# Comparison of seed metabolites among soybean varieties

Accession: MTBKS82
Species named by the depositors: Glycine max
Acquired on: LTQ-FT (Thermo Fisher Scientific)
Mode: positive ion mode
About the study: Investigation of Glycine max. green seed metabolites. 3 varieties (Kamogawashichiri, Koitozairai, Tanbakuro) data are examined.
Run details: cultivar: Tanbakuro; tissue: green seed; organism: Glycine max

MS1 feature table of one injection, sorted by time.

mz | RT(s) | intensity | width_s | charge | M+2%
304.640 | 2376 | 1.4e3 | 105 | - | -
819.529 | 2376 | 1.2e3 | 33 | - | -
726.442 | 2376 | 1.1e3 | 21 | - | -
688.501 | 2376 | 1.1e3 | 21 | - | -
369.255 | 2378 | 3.1e3 | 9 | - | -
369.232 | 2378 | 1.7e3 | 75 | - | -
695.399 | 2378 | 1.3e3 | 17 | - | -
810.459 | 2378 | 1.2e3 | 66 | - | -
810.896 | 2378 | 8.7e2 | 15 | - | -
1119.643 | 2381 | 2.4e3 | 30 | 1 | -
541.281 | 2381 | 1.7e3 | 21 | - | -
1119.554 | 2381 | 1.3e3 | 27 | - | -
1123.512 | 2381 | 9.7e2 | 15 | - | -
609.295 | 2383 | 3.0e3 | 25 | - | -
1147.760 | 2383 | 1.9e3 | 23 | - | -
695.483 | 2383 | 1.6e3 | 70 | - | -
382.029 | 2383 | 1.5e3 | 13 | - | -
266.232 | 2383 | 1.3e3 | 63 | - | -
712.491 | 2385 | 2.4e3 | 26 | - | -
369.734 | 2385 | 1.6e3 | 21 | - | -
695.448 | 2385 | 1.5e3 | 19 | - | -
716.524 | 2385 | 1.4e3 | 74 | - | -
1139.745 | 2385 | 1.3e3 | 10 | - | -
377.032 | 2385 | 9.3e2 | 19 | - | -
610.233 | 2385 | 8.3e2 | 19 | - | -
376.018 | 2387 | 2.4e3 | 10 | - | -
683.464 | 2387 | 1.9e3 | 40 | - | -
1123.644 | 2387 | 1.8e3 | 14 | - | -
739.577 | 2387 | 1.6e3 | 13 | - | -
812.542 | 2387 | 1.6e3 | 15 | - | -
754.504 | 2387 | 1.5e3 | 13 | - | -
742.538 | 2387 | 1.0e3 | 17 | - | -
810.350 | 2387 | 1.0e3 | 36 | - | -
610.308 | 2387 | 8.5e2 | 17 | - | -
734.497 | 2389 | 3.1e3 | 110 | - | -
391.284 | 2389 | 1.7e3 | 36 | - | -
739.607 | 2389 | 9.7e2 | 30 | - | -
811.397 | 2389 | 9.7e2 | 17 | - | -
711.460 | 2389 | 9.1e2 | 10 | - | -
996.489 | 2391 | 2.9e3 | 10 | - | -
369.255 | 2391 | 2.8e3 | 15 | - | -
758.498 | 2394 | 1.8e3 | 15 | - | -
380.025 | 2394 | 1.1e3 | 46 | - | -
1101.505 | 2394 | 1.0e3 | 15 | - | -
738.352 | 2394 | 9.5e2 | 28 | - | -
735.501 | 2396 | 1.8e3 | 36 | - | -
1118.864 | 2396 | 1.7e3 | 50 | - | -
739.570 | 2396 | 1.6e3 | 20 | - | -
369.264 | 2396 | 1.3e3 | 70 | - | -
1132.615 | 2396 | 1.1e3 | 15 | - | -
376.011 | 2396 | 8.9e2 | 11 | - | -
1123.711 | 2398 | 1.3e3 | 21 | 1 | -
249.206 | 2398 | 1.2e3 | 38 | - | -
236.180 | 2398 | 1.1e3 | 51 | - | -
739.338 | 2398 | 1.0e3 | 32 | - | -
780.663 | 2398 | 8.9e2 | 15 | - | -
378.038 | 2400 | 3.2e3 | 21 | - | -
573.488 | 2400 | 1.7e3 | 15 | - | -
369.227 | 2400 | 1.5e3 | 42 | - | -
685.448 | 2400 | 1.3e3 | 80 | - | -
725.424 | 2402 | 1.3e3 | 53 | - | -
739.419 | 2402 | 9.5e2 | 16 | - | -
780.528 | 2404 | 2.6e3 | 195 | - | -
1139.744 | 2404 | 1.1e3 | 35 | - | -
369.255 | 2407 | 2.2e3 | 29 | - | -
743.505 | 2407 | 1.7e3 | 74 | - | -
747.518 | 2407 | 1.7e3 | 74 | - | -
609.229 | 2407 | 1.2e3 | 111 | - | -
717.471 | 2411 | 4.9e3 | 111 | 1 | -
741.480 | 2411 | 1.1e3 | 18 | - | -
798.565 | 2413 | 1.4e3 | 18 | - | -
810.942 | 2413 | 1.0e3 | 42 | - | -
378.030 | 2416 | 1.7e3 | 16 | - | -
688.500 | 2416 | 1.5e3 | 50 | - | -
703.511 | 2418 | 2.0e3 | 76 | - | -
725.462 | 2418 | 1.6e3 | 31 | - | -
1140.618 | 2418 | 1.2e3 | 53 | - | -
1101.828 | 2418 | 9.0e2 | 26 | - | -
1132.655 | 2418 | 8.7e2 | 18 | 1 | -
378.016 | 2420 | 2.1e3 | 23 | - | -
1118.855 | 2420 | 1.5e3 | 44 | - | -
559.362 | 2420 | 1.2e3 | 44 | - | -
810.826 | 2420 | 9.9e2 | 14 | - | -
378.039 | 2423 | 3.2e3 | 42 | - | -
738.620 | 2423 | 1.3e3 | 14 | - | -
1101.781 | 2425 | 1.6e3 | 46 | - | -
1132.706 | 2425 | 1.6e3 | 120 | - | -
858.472 | 2425 | 1.1e3 | 32 | - | -
717.508 | 2425 | 8.8e2 | 19 | - | -
377.031 | 2425 | 8.7e2 | 26 | - | -
742.502 | 2427 | 3.7e3 | 57 | - | -
693.449 | 2427 | 1.9e3 | 104 | - | -
876.511 | 2427 | 1.2e3 | 28 | - | -
380.026 | 2427 | 8.2e2 | 29 | - | -
755.565 | 2427 | 8.2e2 | 21 | - | -
755.533 | 2430 | 2.1e3 | 33 | - | -
574.491 | 2430 | 1.4e3 | 28 | - | -
1123.712 | 2430 | 1.2e3 | 35 | - | -
1119.602 | 2430 | 8.1e2 | 19 | - | -
600.506 | 2432 | 1.4e3 | 55 | - | -
769.504 | 2432 | 1.2e3 | 27 | - | -
726.462 | 2432 | 1.0e3 | 55 | - | -
725.511 | 2432 | 8.9e2 | 28 | - | -
1120.650 | 2432 | 7.8e2 | 14 | - | -
540.612 | 2435 | 3.4e3 | 44 | - | -
429.755 | 2435 | 2.8e3 | 105 | - | -
1118.641 | 2435 | 2.6e3 | 61 | - | -
780.587 | 2435 | 2.3e3 | 106 | - | -
378.029 | 2435 | 2.2e3 | 87 | - | -
756.519 | 2435 | 1.8e3 | 59 | - | -
833.496 | 2435 | 1.7e3 | 56 | - | -
754.502 | 2435 | 1.6e3 | 21 | - | -
781.532 | 2435 | 1.3e3 | 68 | - | -
858.502 | 2435 | 1.2e3 | 23 | - | -
710.450 | 2435 | 9.3e2 | 46 | - | -
695.500 | 2435 | 8.8e2 | 21 | - | -
378.052 | 2435 | 8.0e2 | 19 | - | -
726.443 | 2437 | 2.1e3 | 42 | - | -
429.761 | 2437 | 1.9e3 | 31 | 2 | -
861.492 | 2437 | 1.4e3 | 26 | - | -
725.423 | 2437 | 1.3e3 | 26 | - | -
1119.871 | 2437 | 1.3e3 | 24 | - | -
744.491 | 2437 | 1.2e3 | 14 | - | -
609.311 | 2437 | 1.1e3 | 21 | - | -
810.460 | 2437 | 1.0e3 | 17 | - | -
1103.620 | 2437 | 8.7e2 | 21 | - | -
859.435 | 2440 | 3.3e3 | 94 | 1 | 33
609.295 | 2440 | 2.5e3 | 24 | - | -
378.015 | 2440 | 2.3e3 | 18 | - | -
430.269 | 2440 | 1.9e3 | 100 | - | -
860.464 | 2440 | 1.7e3 | 110 | - | -
599.409 | 2440 | 1.7e3 | 30 | - | -
430.283 | 2440 | 1.1e3 | 13 | - | -
429.733 | 2440 | 8.6e2 | 17 | - | -
859.608 | 2442 | 2.6e3 | 13 | - | -
725.440 | 2442 | 2.1e3 | 99 | - | -
780.625 | 2442 | 1.7e3 | 206 | - | -
725.405 | 2442 | 1.6e3 | 53 | - | -
550.829 | 2442 | 1.0e3 | 19 | - | -
376.019 | 2444 | 2.6e3 | 66 | - | -
721.446 | 2444 | 1.8e3 | 23 | - | -
1102.799 | 2444 | 1.1e3 | 18 | - | -
499.326 | 2446 | 3.9e3 | 13 | - | -
1118.646 | 2446 | 2.9e3 | 60 | - | -
380.038 | 2446 | 1.9e3 | 114 | - | -
745.502 | 2446 | 1.7e3 | 16 | - | -
1102.535 | 2446 | 1.5e3 | 42 | - | -
304.641 | 2446 | 1.4e3 | 47 | - | -
859.347 | 2446 | 1.0e3 | 21 | - | -
1146.755 | 2448 | 2.2e3 | 64 | - | -
520.396 | 2448 | 2.1e3 | 15 | - | -
709.464 | 2448 | 1.4e3 | 31 | - | -
758.497 | 2448 | 1.4e3 | 41 | - | -
1101.640 | 2451 | 2.1e3 | 22 | - | -
756.536 | 2451 | 1.9e3 | 61 | - | -
743.488 | 2451 | 1.8e3 | 53 | - | -
742.472 | 2451 | 1.3e3 | 106 | - | -
781.593 | 2451 | 1.2e3 | 71 | - | -
859.394 | 2451 | 1.2e3 | 56 | - | -
260.151 | 2451 | 1.2e3 | 9 | - | -
188.017 | 2451 | 1.1e3 | 44 | - | -
260.170 | 2453 | 5.1e3 | 18 | - | -
1244.813 | 2453 | 4.0e3 | 20 | 1 | -
1204.814 | 2453 | 2.7e3 | 15 | 1 | -
260.667 | 2453 | 2.5e3 | 20 | - | -
260.159 | 2453 | 2.3e3 | 13 | - | -
1260.804 | 2453 | 2.2e3 | 18 | - | -
260.175 | 2453 | 2.1e3 | 15 | - | -
832.626 | 2453 | 1.8e3 | 18 | - | -
650.438 | 2453 | 1.8e3 | 15 | - | -
861.516 | 2453 | 1.7e3 | 53 | - | -
861.567 | 2453 | 1.6e3 | 87 | - | -
520.370 | 2455 | 4.8e3 | 24 | 1 | -
860.489 | 2455 | 4.3e3 | 90 | - | -
1118.814 | 2455 | 3.1e3 | 437 | - | -
521.305 | 2455 | 2.4e3 | 20 | - | -
260.161 | 2455 | 1.8e3 | 13 | - | -
429.771 | 2455 | 1.8e3 | 22 | - | -
173.447 | 2455 | 1.7e3 | 11 | - | -
173.447 | 2455 | 1.0e3 | 13 | - | -
260.172 | 2457 | 4.1e3 | 15 | - | -
1118.774 | 2457 | 3.7e3 | 41 | - | -
520.364 | 2457 | 2.7e3 | 29 | - | -
520.388 | 2457 | 2.3e3 | 18 | - | -
378.015 | 2457 | 2.2e3 | 16 | - | -
429.781 | 2457 | 1.7e3 | 29 | - | -
521.381 | 2457 | 1.5e3 | 30 | - | -
260.177 | 2457 | 1.4e3 | 13 | - | -
260.179 | 2457 | 1.2e3 | 11 | - | -
695.450 | 2457 | 9.8e2 | 17 | - | -
1378.865 | 2459 | 3.4e3 | 18 | - | -
861.594 | 2459 | 1.4e3 | 53 | - | -
876.509 | 2459 | 1.3e3 | 38 | - | -
260.157 | 2459 | 1.2e3 | 22 | - | -
860.514 | 2461 | 4.3e3 | 82 | - | -
782.498 | 2461 | 1.8e3 | 70 | - | -
857.486 | 2461 | 1.7e3 | 41 | - | -
861.492 | 2461 | 1.5e3 | 58 | - | -
683.465 | 2461 | 1.2e3 | 19 | - | -
378.004 | 2461 | 1.1e3 | 17 | - | -
1120.758 | 2464 | 2.8e3 | 24 | - | -
857.548 | 2464 | 2.2e3 | 82 | - | -
876.592 | 2464 | 2.1e3 | 53 | - | -
746.534 | 2464 | 1.7e3 | 86 | - | -
876.613 | 2464 | 1.6e3 | 14 | - | -
743.506 | 2464 | 1.1e3 | 19 | - | -
862.543 | 2466 | 2.9e3 | 84 | - | -
597.488 | 2466 | 2.8e3 | 83 | - | -
859.414 | 2466 | 1.5e3 | 47 | - | -
1119.834 | 2466 | 1.2e3 | 16 | - | -
430.273 | 2466 | 1.1e3 | 14 | - | -
860.611 | 2466 | 1.0e3 | 22 | - | -
599.503 | 2468 | 4.7e3 | 92 | - | -
378.016 | 2468 | 2.7e3 | 33 | - | -
858.501 | 2468 | 2.3e3 | 47 | - | -
429.761 | 2468 | 2.0e3 | 68 | - | -
430.257 | 2468 | 1.8e3 | 82 | - | -
744.518 | 2468 | 1.6e3 | 17 | - | -
857.445 | 2471 | 2.5e3 | 101 | - | -
378.030 | 2471 | 2.4e3 | 39 | - | -
739.474 | 2471 | 1.8e3 | 28 | - | -
696.436 | 2471 | 1.1e3 | 15 | - | -
685.498 | 2471 | 9.2e2 | 28 | - | -
877.564 | 2473 | 4.9e3 | 86 | - | -
859.461 | 2473 | 3.4e3 | 92 | - | -
741.471 | 2473 | 2.8e3 | 101 | - | -
377.041 | 2473 | 2.6e3 | 54 | - | -
1119.815 | 2473 | 2.4e3 | 214 | - | -
429.768 | 2473 | 2.3e3 | 92 | - | -
376.018 | 2473 | 2.2e3 | 20 | - | -
876.539 | 2473 | 1.7e3 | 93 | - | -
725.498 | 2473 | 1.7e3 | 111 | - | -
769.501 | 2473 | 9.7e2 | 18 | - | -
611.287 | 2473 | 9.7e2 | 16 | - | -
860.588 | 2476 | 3.7e3 | 95 | - | -
697.480 | 2476 | 2.5e3 | 26 | - | -
858.549 | 2476 | 1.8e3 | 79 | - | -
755.533 | 2476 | 1.3e3 | 18 | - | -
755.568 | 2476 | 1.1e3 | 18 | - | -
723.426 | 2476 | 9.2e2 | 36 | - | -
729.507 | 2479 | 5.0e3 | 93 | - | -
859.634 | 2479 | 2.0e3 | 36 | - | -
1103.760 | 2479 | 1.6e3 | 28 | - | -
1102.834 | 2479 | 1.3e3 | 46 | - | -
1139.615 | 2479 | 1.3e3 | 16 | - | -
1132.652 | 2479 | 9.4e2 | 25 | - | -
695.415 | 2479 | 8.5e2 | 31 | - | -
1119.781 | 2481 | 2.9e3 | 268 | - | -
754.503 | 2481 | 2.7e3 | 47 | - | -
857.418 | 2481 | 2.5e3 | 86 | - | -
743.487 | 2481 | 1.7e3 | 42 | - | -
188.016 | 2481 | 1.3e3 | 23 | - | -
573.497 | 2481 | 1.2e3 | 13 | - | -
1118.905 | 2481 | 1.1e3 | 29 | - | -
811.372 | 2481 | 8.2e2 | 18 | - | -
703.491 | 2484 | 2.5e3 | 81 | - | -
1119.644 | 2484 | 2.3e3 | 114 | - | -
857.571 | 2484 | 1.9e3 | 79 | 1 | -
597.494 | 2484 | 1.4e3 | 26 | - | -
1103.622 | 2484 | 1.2e3 | 77 | - | -
757.522 | 2484 | 8.8e2 | 18 | - | -
780.528 | 2486 | 1.9e3 | 149 | - | -
1118.866 | 2486 | 1.6e3 | 50 | - | -
709.413 | 2486 | 1.1e3 | 87 | - | -
249.206 | 2486 | 9.5e2 | 26 | - | -
780.607 | 2489 | 1.5e3 | 144 | - | -
874.495 | 2489 | 1.2e3 | 39 | - | -
782.573 | 2492 | 1.6e3 | 31 | - | -
709.519 | 2492 | 1.5e3 | 29 | - | -
833.381 | 2492 | 1.1e3 | 18 | - | -
725.424 | 2492 | 9.4e2 | 16 | - | -
833.589 | 2494 | 2.0e3 | 239 | - | -
857.469 | 2497 | 3.3e3 | 72 | 1 | -
416.748 | 2497 | 2.8e3 | 39 | - | -
376.019 | 2497 | 2.6e3 | 24 | - | -
559.342 | 2497 | 1.6e3 | 130 | - | -
833.637 | 2497 | 1.3e3 | 21 | - | -
725.460 | 2497 | 1.2e3 | 24 | - | -
743.507 | 2497 | 1.2e3 | 39 | - | -
308.001 | 2497 | 1.2e3 | 80 | - | -
710.470 | 2497 | 8.4e2 | 16 | - | -
729.481 | 2497 | 8.2e2 | 18 | - | -
1118.776 | 2500 | 3.7e3 | 95 | - | -
378.015 | 2500 | 2.3e3 | 11 | - | -
598.491 | 2500 | 1.9e3 | 55 | - | -
874.521 | 2500 | 1.5e3 | 39 | - | -
810.397 | 2500 | 1.2e3 | 42 | - | -
600.507 | 2500 | 1.2e3 | 16 | - | -
416.774 | 2500 | 9.2e2 | 18 | - | -
875.548 | 2502 | 3.3e3 | 77 | - | -
1118.638 | 2502 | 3.1e3 | 234 | - | -
559.353 | 2502 | 2.3e3 | 69 | - | -
688.499 | 2502 | 1.4e3 | 21 | - | -
416.734 | 2502 | 1.3e3 | 34 | - | -
416.764 | 2502 | 9.8e2 | 42 | - | -
730.509 | 2505 | 1.9e3 | 24 | - | -
609.269 | 2505 | 1.3e3 | 47 | - | -
709.465 | 2505 | 1.3e3 | 18 | - | -
875.600 | 2505 | 1.0e3 | 13 | - | -
710.449 | 2505 | 1.0e3 | 29 | - | -
810.350 | 2505 | 7.9e2 | 16 | - | -
574.491 | 2507 | 3.2e3 | 146 | - | -
874.572 | 2507 | 1.9e3 | 16 | - | -
810.895 | 2507 | 1.3e3 | 74 | - | -
428.747 | 2507 | 1.3e3 | 24 | - | -
1118.857 | 2507 | 1.2e3 | 41 | - | -
725.497 | 2507 | 1.1e3 | 18 | - | -
430.263 | 2507 | 9.9e2 | 31 | - | -
710.503 | 2507 | 8.3e2 | 16 | - | -
376.018 | 2510 | 2.3e3 | 23 | - | -
835.571 | 2510 | 1.2e3 | 31 | - | -
833.448 | 2513 | 3.3e3 | 265 | - | -
728.523 | 2513 | 1.9e3 | 82 | - | -
551.352 | 2513 | 1.7e3 | 37 | - | -
850.573 | 2513 | 1.6e3 | 21 | - | -
378.046 | 2513 | 1.2e3 | 38 | - | -
755.505 | 2513 | 1.0e3 | 11 | - | -
416.748 | 2515 | 2.8e3 | 16 | - | -
810.943 | 2515 | 1.2e3 | 33 | - | -
304.640 | 2515 | 1.2e3 | 48 | - | -
188.017 | 2515 | 1.1e3 | 157 | - | -
810.325 | 2515 | 1.1e3 | 29 | - | -
416.760 | 2518 | 2.4e3 | 121 | - | -
810.372 | 2518 | 1.5e3 | 165 | - | -
469.354 | 2518 | 1.2e3 | 27 | - | -
857.376 | 2518 | 1.0e3 | 20 | - | -
447.250 | 2521 | 4.7e3 | 18 | 1 | -
609.228 | 2521 | 1.0e3 | 67 | - | -
573.467 | 2521 | 9.6e2 | 40 | - | -
857.598 | 2521 | 9.4e2 | 28 | - | -
727.492 | 2523 | 2.7e3 | 77 | - | -
1123.554 | 2523 | 9.6e2 | 31 | - | -
435.251 | 2526 | 2.1e3 | 20 | - | -
464.277 | 2526 | 1.7e3 | 27 | - | -
1147.757 | 2526 | 1.5e3 | 53 | - | -
781.497 | 2526 | 1.1e3 | 54 | - | -
810.461 | 2526 | 1.1e3 | 64 | - | -
559.364 | 2526 | 1.0e3 | 30 | - | -
520.303 | 2528 | 2.9e3 | 22 | - | -
833.423 | 2528 | 2.9e3 | 146 | - | -
520.361 | 2528 | 2.3e3 | 22 | - | -
1123.711 | 2528 | 1.3e3 | 64 | 1 | -
1123.643 | 2528 | 1.2e3 | 38 | - | -
710.520 | 2528 | 9.8e2 | 10 | - | -
1101.874 | 2528 | 9.1e2 | 15 | - | -
520.313 | 2531 | 3.1e3 | 22 | - | -
834.548 | 2531 | 2.9e3 | 157 | - | -
1141.661 | 2531 | 2.0e3 | 35 | - | -
520.369 | 2531 | 2.0e3 | 20 | - | -
686.519 | 2531 | 1.7e3 | 64 | - | -
521.364 | 2531 | 1.6e3 | 32 | - | -
521.323 | 2531 | 1.0e3 | 22 | - | -
738.486 | 2531 | 8.5e2 | 20 | - | -
521.355 | 2533 | 2.8e3 | 25 | - | -
540.947 | 2533 | 2.6e3 | 82 | - | -
1494.873 | 2533 | 2.0e3 | 35 | - | -
260.166 | 2533 | 1.7e3 | 17 | - | -
260.168 | 2533 | 1.3e3 | 12 | - | -
833.613 | 2533 | 1.1e3 | 87 | - | -
1101.835 | 2533 | 1.1e3 | 30 | - | -
697.447 | 2533 | 9.7e2 | 27 | - | -
739.493 | 2533 | 9.6e2 | 30 | - | -
520.328 | 2535 | 3.6e3 | 27 | - | -
834.452 | 2535 | 1.7e3 | 154 | - | -
858.502 | 2535 | 1.2e3 | 38 | - | -
1132.791 | 2535 | 1.2e3 | 35 | - | -
416.773 | 2535 | 9.7e2 | 46 | - | -
850.519 | 2538 | 1.4e3 | 100 | - | -
850.446 | 2538 | 1.2e3 | 51 | - | -
810.962 | 2538 | 9.6e2 | 23 | - | -
1139.570 | 2538 | 9.4e2 | 25 | - | -
709.430 | 2538 | 7.9e2 | 46 | - | -
416.748 | 2540 | 2.8e3 | 76 | 2 | -
834.500 | 2540 | 2.7e3 | 87 | - | -
378.015 | 2540 | 2.4e3 | 56 | - | -
745.503 | 2540 | 1.4e3 | 25 | - | -
714.507 | 2540 | 1.3e3 | 53 | - | -
235.186 | 2540 | 1.2e3 | 33 | - | -
709.461 | 2540 | 1.2e3 | 71 | - | -
1118.827 | 2543 | 2.6e3 | 27 | - | -
850.497 | 2543 | 1.7e3 | 141 | - | -
848.565 | 2543 | 1.3e3 | 31 | - | -
850.594 | 2543 | 1.2e3 | 140 | - | -
685.434 | 2543 | 1.1e3 | 44 | - | -
559.844 | 2543 | 1.1e3 | 43 | - | -
833.638 | 2543 | 9.7e2 | 18 | - | -
685.418 | 2543 | 8.1e2 | 20 | - | -
485.287 | 2545 | 3.3e3 | 21 | - | -
416.754 | 2545 | 2.2e3 | 131 | 2 | -
391.284 | 2545 | 1.8e3 | 54 | - | -
378.030 | 2545 | 1.7e3 | 40 | - | -
1132.707 | 2545 | 1.6e3 | 79 | - | -
833.386 | 2545 | 1.2e3 | 43 | - | -
702.473 | 2545 | 9.7e2 | 18 | - | -
835.537 | 2548 | 3.9e3 | 97 | 1 | -
1119.862 | 2548 | 1.2e3 | 28 | - | -
304.640 | 2548 | 9.8e2 | 18 | - | -
740.484 | 2548 | 9.2e2 | 13 | - | -
1120.694 | 2550 | 1.4e3 | 16 | - | -
1118.599 | 2553 | 1.8e3 | 31 | - | -
